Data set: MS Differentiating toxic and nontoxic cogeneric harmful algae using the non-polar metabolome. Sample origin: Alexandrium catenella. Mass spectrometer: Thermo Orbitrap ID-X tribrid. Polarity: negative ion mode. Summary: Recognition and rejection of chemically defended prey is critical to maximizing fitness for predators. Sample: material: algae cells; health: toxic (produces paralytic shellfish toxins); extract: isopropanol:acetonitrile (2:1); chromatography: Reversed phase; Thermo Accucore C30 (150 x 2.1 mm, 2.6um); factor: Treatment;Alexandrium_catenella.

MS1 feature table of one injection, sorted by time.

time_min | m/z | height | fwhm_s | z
6.18 | 721.540 | 8.7e4 | 4 | -
6.19 | 599.529 | 5.0e5 | 5 | 1
6.19 | 626.547 | 2.2e5 | 4 | 1
6.19 | 1079.559 | 2.2e5 | 4 | 1
6.19 | 899.666 | 1.9e5 | 7 | 1
6.19 | 355.019 | 1.9e5 | 58 | -
6.19 | 1121.698 | 1.7e5 | 4 | 1
6.19 | 707.527 | 1.6e5 | 4 | -
6.19 | 1576.130 | 1.4e5 | 3 | 1
6.19 | 941.673 | 1.1e5 | 13 | -
6.19 | 665.042 | 9.9e4 | 24 | -
6.20 | 1418.747 | 4.0e5 | 5 | 1
6.20 | 925.681 | 3.1e5 | 7 | 1
6.20 | 367.019 | 8.4e4 | 43 | -
6.21 | 1097.731 | 1.6e5 | 4 | 1
6.21 | 927.550 | 1.1e5 | 3 | -
6.21 | 697.878 | 9.8e4 | 3 | 2
6.21 | 216.990 | 9.1e4 | 38 | -
6.21 | 326.988 | 8.6e4 | 74 | -
6.23 | 933.683 | 5.2e5 | 6 | 1
6.23 | 1191.740 | 2.5e5 | 17 | -
6.23 | 1011.715 | 1.4e5 | 7 | 1
6.23 | 975.624 | 1.0e5 | 4 | -
6.24 | 959.699 | 4.5e5 | 4 | 1
6.24 | 1302.793 | 1.1e5 | 5 | 1
6.24 | 1082.714 | 1.0e5 | 3 | 1
6.24 | 173.436 | 8.9e4 | 7 | -
6.25 | 1321.329 | 4.1e5 | 4 | 1
6.25 | 1266.793 | 4.1e5 | 5 | 1
6.25 | 935.518 | 3.6e5 | 6 | 1
6.25 | 1022.692 | 1.4e5 | 4 | 1
6.26 | 323.013 | 1.9e5 | 45 | -
6.26 | 803.589 | 1.6e5 | 5 | -
6.26 | 283.001 | 1.1e5 | 60 | -
6.27 | 1115.669 | 2.9e5 | 4 | 1
6.27 | 949.495 | 1.7e5 | 4 | 1
6.27 | 353.004 | 1.1e5 | 60 | -
6.27 | 695.547 | 1.1e5 | 6 | -
6.27 | 918.660 | 1.0e5 | 4 | -
6.27 | 1183.657 | 9.5e4 | 4 | 1
6.27 | 180.989 | 8.9e4 | 61 | -
6.27 | 264.991 | 8.9e4 | 49 | -
6.27 | 663.026 | 8.9e4 | 9 | -
6.28 | 996.676 | 3.9e5 | 5 | 1
6.28 | 598.541 | 1.7e5 | 3 | -
6.28 | 692.340 | 2.5e5 | 4 | 1
6.29 | 385.010 | 1.0e5 | 53 | -
6.29 | 1064.664 | 9.7e4 | 5 | 1
6.29 | 529.031 | 8.4e4 | 48 | -
6.30 | 829.605 | 2.4e5 | 7 | 1
6.31 | 583.038 | 1.2e5 | 37 | -
6.31 | 897.592 | 8.4e4 | 4 | -
6.32 | 259.002 | 1.9e5 | 49 | -
6.32 | 1930.984 | 1.4e5 | 3 | 1
6.32 | 1074.713 | 1.0e5 | 13 | -
6.33 | 825.531 | 1.8e5 | 5 | 1
6.33 | 1101.468 | 8.7e4 | 5 | 1
6.34 | 1569.039 | 3.2e5 | 4 | 1
6.34 | 997.555 | 1.5e5 | 4 | 1
6.34 | 505.011 | 1.5e5 | 57 | -
6.34 | 756.547 | 1.2e5 | 4 | -
6.35 | 1123.713 | 5.1e5 | 4 | 1
6.35 | 757.543 | 3.2e5 | 5 | 1
6.35 | 1481.894 | 2.5e5 | 5 | 1
6.35 | 993.704 | 2.0e5 | 7 | 1
6.35 | 370.994 | 8.6e4 | 16 | -
6.36 | 341.004 | 1.9e5 | 53 | -
6.36 | 351.008 | 8.5e4 | 4 | -
6.36 | 581.022 | 8.4e4 | 48 | -
6.37 | 451.039 | 1.2e5 | 55 | -
6.38 | 1069.757 | 1.7e5 | 4 | 1
6.38 | 401.005 | 1.0e5 | 6 | -
6.38 | 356.998 | 8.8e4 | 14 | -
6.39 | 1147.747 | 2.4e5 | 4 | 1
6.39 | 499.020 | 9.8e4 | 12 | -
6.39 | 851.641 | 8.8e4 | 6 | -
6.39 | 170.987 | 8.5e4 | 60 | -
6.40 | 1095.772 | 2.2e5 | 4 | 1
6.40 | 501.036 | 1.4e5 | 15 | -
6.40 | 1034.440 | 1.2e5 | 5 | -
6.40 | 1031.440 | 1.2e5 | 8 | 1
6.40 | 852.644 | 9.0e4 | 3 | -
6.40 | 1348.765 | 9.0e4 | 10 | 1
6.40 | 387.151 | 8.5e4 | 19 | -
6.41 | 1114.815 | 3.6e5 | 4 | 1
6.41 | 1071.715 | 2.4e5 | 7 | 1
6.41 | 877.657 | 1.2e5 | 5 | 1
6.41 | 331.002 | 8.8e4 | 18 | -
6.41 | 1079.559 | 8.4e4 | 6 | -
6.42 | 815.626 | 2.8e5 | 4 | 1
6.42 | 1033.438 | 1.7e5 | 6 | -
6.42 | 351.008 | 9.7e4 | 7 | -
6.43 | 833.652 | 5.2e5 | 5 | 1
6.43 | 1175.745 | 2.1e5 | 4 | 1
6.43 | 479.091 | 1.5e5 | 16 | -
6.43 | 1141.686 | 1.2e5 | 7 | -
6.43 | 435.007 | 1.1e5 | 59 | -
6.43 | 173.436 | 1.1e5 | 10 | -
6.43 | 561.036 | 1.0e5 | 53 | -
6.43 | 1384.796 | 9.4e4 | 3 | 1
